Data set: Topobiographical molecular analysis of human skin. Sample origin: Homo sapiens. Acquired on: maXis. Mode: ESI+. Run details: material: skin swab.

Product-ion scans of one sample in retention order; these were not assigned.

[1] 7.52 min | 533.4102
       mz   rel_int
-------------------
   99.044         7
  101.060         8
  121.100        11
  124.992         8
  133.084        22
  137.131         7
  141.112        12
  142.107         7
  144.085         7
  151.096         7
  177.111         9
  195.122         7
  196.090         7
  210.124         9
  227.247         7
  233.175         7
  239.148         8
  255.142         8
  309.278       100
  310.281        14
  350.181         8
  393.210         8
  435.368        53
  436.368        17
  437.244         9
  452.394       100
  453.401        48
  454.393        16
  457.348        90
  524.458         8
  524.873        33
  525.095         8
  525.374        39
  525.868        13
  527.856        10
  531.329         8

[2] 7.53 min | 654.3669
       mz   rel_int
-------------------
  116.081         8
  147.118        13
  169.072         7
  175.025         9
  178.114         9
  189.994         7
  221.138         9
  227.048        14
  231.074         7
  239.045        10
  255.234         7
  260.990         8
  265.162        11
  267.157         7
  283.110         8
  301.670         9
  311.293        11
  315.344         9
  329.761         7
  337.023        70
  337.102         7
  338.025        16
  338.103         8
  355.285         7
  357.161         8
  384.251         7
  393.082        25
  394.085         7
  469.116         8
  578.299        10
  589.345         7
  635.482         7
  637.307       100
  638.309        38
  639.318        13
  639.423         8

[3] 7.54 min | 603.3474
       mz   rel_int
-------------------
   97.065        25
  118.094        24
  142.937        63
  155.944        22
  185.078        38
  193.048        23
  199.100        27
  223.148        29
  239.084        41
  241.104        24
  255.091        23
  265.099        43
  266.104        22
  292.229        24
  298.274        22
  309.147        25
  310.287        34
  347.251        45
  391.283        25
  432.308        24
  441.321        88
  442.326        24
  444.329        28
  452.251        29
  483.366       100
  497.992        28
  499.354        33
  523.419        31
  524.460        42
  525.444        44
  526.464        23
  547.898        24
  584.498        41
  600.367        23
  601.307        25
  601.387        26

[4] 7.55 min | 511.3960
       mz   rel_int
-------------------
   93.072         8
   97.098         8
  109.103         8
  119.081         9
  177.114        12
  210.119         9
  243.152         8
  247.174         8
  257.143        10
  271.264         9
  305.150         8
  309.280       100
  310.283        30
  335.253        10
  355.206         8
  370.291         9
  407.813         8
  435.366        11
  469.327        11
  474.369        10
  486.821         8
  493.397        14
  494.420         9
  502.856        64
  503.294         9
  503.356        32
  503.876        10
  504.356         8
  505.259         9
  505.342        29
  505.680        10
  505.846        28
  506.000         8
  507.652         8
  509.337        12

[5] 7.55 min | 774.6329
       mz   rel_int
-------------------
   89.060        53
   95.087        53
  121.099        51
  133.089        49
  147.122        47
  155.066        56
  166.128        49
  183.172        47
  221.143        47
  222.142        51
  244.129        63
  251.084        53
  256.278        53
  287.108        51
  305.153        49
  307.202        47
  310.199        53
  319.186        63
  365.076        49
  409.759        51
  412.015        49
  412.233        53
  438.148        58
  476.711        51
  493.472        47
  558.818        67
  652.413        47
  677.485        79
  678.471        56
  731.374        49
  739.465        67
  757.564       100
  758.583        84
  768.541        47
  771.438        49
  772.382        47

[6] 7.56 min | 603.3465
       mz   rel_int
-------------------
  141.931        34
  142.938        82
  151.091        37
  177.106        33
  196.065        31
  203.097        36
  221.140        31
  226.199        36
  233.181        31
  238.843        36
  239.090        52
  240.151        33
  261.119        36
  265.107        46
  285.277        45
  309.297        42
  316.764        34
  327.210        52
  331.146        57
  339.211        33
  346.167        40
  439.335        42
  441.316        85
  448.715        33
  455.338       100
  455.372        36
  456.333        42
  479.322        37
  483.365        64
  484.369        70
  499.361        46
  500.361        34
  523.358        36
  523.410        64
  524.447        79
  601.394        94

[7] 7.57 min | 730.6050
       mz   rel_int
-------------------
  107.087        51
  128.068        38
  131.087        40
  132.899        34
  145.110        37
  159.138        35
  161.115        40
  171.100        35
  177.115        42
  211.232        40
  219.127        38
  227.123        37
  242.068        32
  254.133        42
  265.161        45
  296.327        38
  337.106        48
  338.106        51
  341.162        37
  341.231        37
  415.226        45
  419.328        35
  503.301        62
  538.302        37
  553.403        35
  633.454        69
  634.459        51
  637.458        34
  647.341        45
  677.464        34
  695.465        35
  713.541       100
  714.539        62
  720.601        34
  725.511        46
  727.451        38

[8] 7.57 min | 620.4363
       mz   rel_int
-------------------
  110.075         5
  128.017         5
  131.046         5
  133.086        12
  140.068         5
  159.085         6
  177.086         5
  185.087         5
  194.124         6
  199.122         6
  199.166         7
  203.997         5
  215.134         5
  221.133         6
  227.160         5
  235.137         5
  255.037         5
  265.156         5
  283.153         6
  283.264         6
  319.171         6
  327.199         8
  329.311         5
  349.173         5
  385.151         6
  411.358         5
  459.761         5
  489.255         6
  517.329         6
  523.420        50
  524.422        14
  540.444       100
  541.448        56
  542.449        14
  545.398        33
  618.296         5

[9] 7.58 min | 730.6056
       mz   rel_int
-------------------
  138.092        18
  203.126        17
  214.144        19
  221.137        25
  228.127        15
  255.269        15
  278.250        18
  299.293        29
  309.129        19
  337.103        23
  339.280        31
  344.327        15
  371.218        15
  415.236        25
  416.231        18
  419.234        18
  430.268        18
  481.244        17
  484.342        15
  504.312        16
  527.385        28
  563.750        15
  589.422        22
  630.505        17
  633.456       100
  634.455        78
  635.454        19
  648.337        16
  695.478        17
  696.462        23
  713.536        34
  714.548        37
  715.466        16
  722.818        15
  727.430        21
  728.472        23

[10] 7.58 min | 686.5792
       mz   rel_int
-------------------
  124.082         7
  133.087        12
  155.101         7
  166.089         7
  177.118         6
  207.061         6
  221.136        17
  239.086         8
  243.111         7
  243.153        12
  255.790         6
  283.107         9
  295.698         7
  303.125         6
  309.132         8
  343.332         8
  364.290         7
  369.217         7
  407.817        12
  459.286        11
  545.403         8
  571.418        32
  589.430       100
  590.433        47
  591.427         8
  605.224         6
  605.406        11
  637.418         8
  641.919         7
  669.512        26
  670.514        10
  679.443         6
  680.979        20
  681.471        25
  681.968        10
  683.450         9

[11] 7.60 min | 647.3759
       mz   rel_int
-------------------
  109.107         9
  133.085        13
  142.937        32
  151.037        14
  177.110        14
  195.060        23
  201.157        10
  210.116        11
  211.056        12
  212.987        11
  221.139        23
  230.149        11
  239.082        23
  241.255        14
  265.104        11
  265.160        18
  285.283        13
  287.142        17
  309.189        18
  329.304        17
  371.227        35
  480.277        11
  524.830        11
  527.389       100
  528.394        49
  529.394        12
  543.386        10
  544.392        12
  567.375        12
  567.442        77
  568.456        30
  628.460        12
  636.942        23
  637.456        13
  644.529        13
  645.464        31

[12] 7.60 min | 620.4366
       mz   rel_int
-------------------
  131.085         6
  133.087        18
  143.063         6
  177.110         9
  195.125         6
  217.145         5
  232.134         5
  233.175         5
  267.222         6
  288.201         8
  290.924         5
  309.251         5
  327.185         5
  329.299         6
  331.138         5
  341.118         6
  405.316         5
  423.337         4
  427.296         6
  469.377         6
  492.815         5
  523.419        35
  524.425        20
  525.446         4
  533.778         5
  540.447       100
  541.452        37
  542.447         8
  545.412        16
  566.420         6
  570.376         5
  570.870         4
  603.404         5
  618.311         5
  618.462         6
  620.429         5

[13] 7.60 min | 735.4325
       mz   rel_int
-------------------
  125.096         4
  163.075         5
  190.007         5
  195.058         6
  221.145         5
  235.195         4
  239.093         5
  265.103         5
  287.144         6
  309.131         6
  309.280         9
  313.317         5
  331.181         8
  335.293         5
  341.162         5
  353.193         5
  407.299         5
  415.943         4
  435.299         7
  537.182         4
  571.423        10
  612.425         5
  615.445       100
  616.449        30
  617.443        11
  618.440         6
  633.374         5
  633.450        11
  634.457        10
  635.459        17
  636.445         5
  636.478         4
  655.499         5
  656.504         9
  699.491         4
  732.473         6

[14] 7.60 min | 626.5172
       mz   rel_int
-------------------
  121.101         3
  133.088         5
  140.047         3
  141.070         3
  143.106         4
  145.106         3
  161.093         3
  161.115         3
  177.111         5
  211.238         3
  265.161         3
  268.074         3
  281.764         3
  283.264        48
  284.267        13
  293.204         6
  299.297         4
  309.269         3
  311.247         3
  372.099         3
  385.800         3
  413.316         3
  439.227         3
  503.321         3
  526.431         3
  545.400       100
  546.409        17
  547.404         7
  548.422         6
  581.399         3
  587.927         3
  609.460        15
  611.459         6
  614.405         3
  614.962         3
  623.939         3

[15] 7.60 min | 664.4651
       mz   rel_int
-------------------
  117.090         3
  131.069         3
  133.089         3
  161.123         3
  165.058         3
  177.112         6
  221.137         6
  225.260         3
  230.154         3
  243.150         4
  283.266         5
  299.736         3
  313.308         4
  314.319         3
  319.204         3
  342.294         3
  371.227         8
  385.823         3
  402.359         3
  567.445        14
  568.451         4
  569.449         5
  584.473       100
  585.479        20
  586.481        13
  587.474         4
  588.858         3
  589.429        29
  658.966        13
  659.459         7
  659.966         4
  661.344         4
  661.445         3
  661.479         7
  662.500         3
  662.813         3

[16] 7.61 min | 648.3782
       mz   rel_int
-------------------
  117.094        28
  133.084        77
  134.089        21
  142.939        32
  151.035        25
  177.113        66
  195.053        22
  223.154        27
  237.069        34
  239.089        59
  243.154        45
  265.103        28
  265.162        30
  300.193        31
  313.307        27
  337.105        39
  342.787        22
  344.252        33
  371.231        23
  527.391        82
  528.393        44
  567.442        74
  568.389        23
  568.453        65
  590.364        23
  614.927        25
  636.954        24
  637.456        37
  637.962        40
  639.425        33
  639.478        41
  639.925        49
  645.463       100
  645.523        36
  645.969        58
  646.469        63

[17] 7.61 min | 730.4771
       mz   rel_int
-------------------
  615.442        11
  629.504         2
  633.455       100
  634.458        41
  635.462         8
  649.429         3

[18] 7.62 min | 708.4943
       mz   rel_int
-------------------
  109.107         4
  116.081         4
  125.105         3
  133.064         4
  133.083         5
  141.117         4
  155.089         3
  161.136         3
  203.016         3
  207.004         4
  227.193         6
  239.145         3
  241.255         3
  278.042         3
  283.154         3
  310.203         3
  365.130         7
  370.912         4
  394.221         3
  399.195         3
  415.257         4
  431.916         4
  480.299         3
  531.241         3
  611.473        12
  612.362         3
  612.490        10
  613.500         5
  614.496         4
  628.500       100
  629.504        40
  630.503        16
  631.495         3
  633.455        15
  705.315         4
  705.483         5

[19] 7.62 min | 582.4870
       mz   rel_int
-------------------
  105.064         7
  107.085         6
  131.083         9
  133.082        13
  147.120         7
  171.063         7
  177.113        10
  185.047         7
  189.014         7
  199.167         6
  235.790         8
  255.228         6
  256.032         7
  265.095         7
  265.159         6
  281.250         6
  283.262       100
  284.266        34
  285.268         6
  299.178         7
  300.287         6
  327.203         9
  339.229         6
  369.351         6
  371.232        11
  373.301         7
  411.201         9
  471.253         7
  492.272         6
  501.381        11
  502.387         7
  503.384         8
  565.429        40
  566.438        24
  567.439        20
  580.379        10

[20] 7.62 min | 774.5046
       mz   rel_int
-------------------
  659.471         5
  672.526         3
  673.531         4
  674.536         6
  677.482       100
  678.485        40
  679.490         9
  680.494         2

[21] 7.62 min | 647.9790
       mz   rel_int
-------------------
  102.070         9
  133.087        15
  141.161         7
  144.083         4
  175.103         4
  177.110         9
  188.013         5
  198.037         6
  221.130         4
  329.175         4
  333.189         5
  337.105        10
  341.235         4
  365.198         5
  383.207         6
  423.216         6
  441.315         4
  443.237         5
  463.299         6
  477.315         9
  527.390         6
  567.383         5
  567.443        25
  568.453        10
  607.428         8
  608.434         5
  625.437        10
  626.436         4
  636.951        14
  639.422         6
  644.516         5
  645.086         7
  645.466       100
  645.968        65
  646.292         5
  646.464        47

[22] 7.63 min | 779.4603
       mz   rel_int
-------------------
  107.085         7
  111.118         8
  124.115         7
  142.087         7
  177.112        12
  181.085         7
  239.084         8
  246.228        14
  283.114        11
  309.131         9
  309.278        24
  401.227        10
  405.249         8
  423.215        17
  428.691         7
  563.231         8
  572.414         7
  584.385         7
  616.446         7
  655.306         8
  659.472       100
  660.396         8
  660.471        61
  661.469        12
  662.477        11
  675.474         8
  677.193         7
  677.479        33
  678.485        86
  679.486        63
  680.485        27
  699.526        30
  700.516        13
  743.511         7
  767.549        19
  777.491         8

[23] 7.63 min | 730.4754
       mz   rel_int
-------------------
  353.326         2
  399.325         2
  483.358         2
  615.446         7
  630.502         2
  633.455       100
  634.458        44
  635.458        10
  649.424         3
  726.455         3
  728.449         2

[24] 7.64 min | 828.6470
       mz   rel_int
-------------------
  115.076         5
  115.111        13
  123.083         6
  123.116         6
  142.939         5
  173.154        23
  175.131         5
  189.148         9
  221.145         5
  231.193        11
  233.174         6
  239.089         6
  244.108         6
  251.186         6
  282.285         6
  289.236         7
  291.216         6
  309.280       100
  310.283        20
  335.285         6
  354.177         6
  366.293         6
  417.334         7
  425.223         6
  441.221        12
  465.341         6
  493.799         6
  665.326         8
  666.319         6
  704.506        11
  811.576        10
  812.594         6
  824.449        26
  825.454        19
  826.456         8
  826.575         7

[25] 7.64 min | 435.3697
       mz   rel_int
-------------------
   91.055         6
  105.070        12
  107.087        12
  118.075         6
  119.086         8
  121.101         5
  133.098         5
  137.129         5
  145.105         6
  147.117         7
  157.106         5
  159.116         8
  173.133         5
  205.192         6
  209.103        13
  219.210         5
  241.191         5
  331.175         7
  339.287        22
  340.293         5
  353.316        20
  354.328        11
  363.303         8
  364.311         5
  371.332        41
  372.333        17
  374.200         6
  381.314        21
  382.318        13
  399.326       100
  400.328        33
  401.334         7
  416.329         5
  417.337        19
  418.340         8
  419.345         6

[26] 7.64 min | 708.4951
       mz   rel_int
-------------------
   99.119         6
  109.109         6
  117.075         7
  171.115         5
  181.122         5
  184.077         7
  190.035         5
  265.166         5
  309.276        16
  329.296         7
  332.308         7
  337.120         6
  350.166         6
  365.139        10
  401.340         5
  402.349         6
  413.198         6
  441.083         6
  479.393         5
  481.301         9
  510.371         5
  516.263         5
  520.359         6
  548.331         6
  567.463         6
  611.472         9
  612.486        10
  613.474         6
  626.455         9
  628.498       100
  629.502        33
  630.518         7
  631.499         7
  633.451        17
  705.471        12
  706.458         9

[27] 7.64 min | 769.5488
       mz   rel_int
-------------------
  109.026         4
  124.119         4
  139.037         4
  196.135         4
  201.238         4
  205.126         4
  221.141         4
  222.044         5
  227.145         4
  240.111         4
  309.279        30
  310.282         6
  337.103         7
  338.103         4
  339.290         7
  383.319         4
  397.152         4
  415.249         4
  425.227         4
  441.225        16
  441.363         4
  442.223         5
  611.875         4
  631.934         5
  655.495         5
  672.523       100
  673.528        38
  674.535        21
  675.355         4
  677.482        91
  678.493         4
  765.519         6
  766.486         7
  767.038         4
  767.449         6
  767.545         7

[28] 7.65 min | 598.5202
       mz   rel_int
-------------------
  131.069        17
  133.086        47
  149.028        11
  161.115        10
  168.109        10
  177.113        27
  199.122        10
  211.237        15
  221.137        10
  265.168        17
  299.289        26
  311.742        11
  317.706        10
  339.286        12
  341.770        10
  343.319        18
  357.336        23
  363.783        10
  364.287        11
  364.784        11
  371.228        26
  382.192        10
  397.242        10
  425.324        10
  441.225        10
  442.232        12
  471.374        11
  472.282        11
  472.790        12
  480.798        37
  581.462       100
  582.466        44
  584.413        20
  592.928        54
  593.427        40
  596.370        12

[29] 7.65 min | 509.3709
       mz   rel_int
-------------------
   99.046         9
  129.092        12
  131.060        10
  133.090        12
  149.028        11
  177.111        28
  182.113        12
  193.100        10
  197.082        11
  207.172        11
  239.234        24
  277.955        10
  283.171        48
  297.276        10
  298.292        10
  303.226        10
  370.215        10
  383.311        16
  384.307        10
  427.340        91
  428.346        23
  441.223        29
  449.296        11
  449.400        10
  450.308        11
  458.326        12
  463.265        12
  463.319        10
  464.259        10
  464.814        10
  471.343        10
  485.815        16
  493.408       100
  494.414        36
  507.327        18
  507.363        20

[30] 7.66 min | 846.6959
       mz   rel_int
-------------------
  115.109        53
  117.089        26
  126.103        20
  159.120        18
  173.153       100
  174.157        21
  199.171        22
  209.080        16
  211.979        16
  212.115        17
  227.201        30
  231.196        49
  232.202        29
  289.234        20
  309.229        24
  339.285        33
  347.284        20
  367.268        24
  391.276        22
  400.288        17
  417.344        20
  419.241        49
  420.240        22
  436.298        25
  486.258        24
  521.412        22
  569.456        17
  623.392        17
  751.502        25
  752.498        17
  812.559        20
  829.624        39
  830.631        43
  834.518        17
  839.868        18
  844.161        17
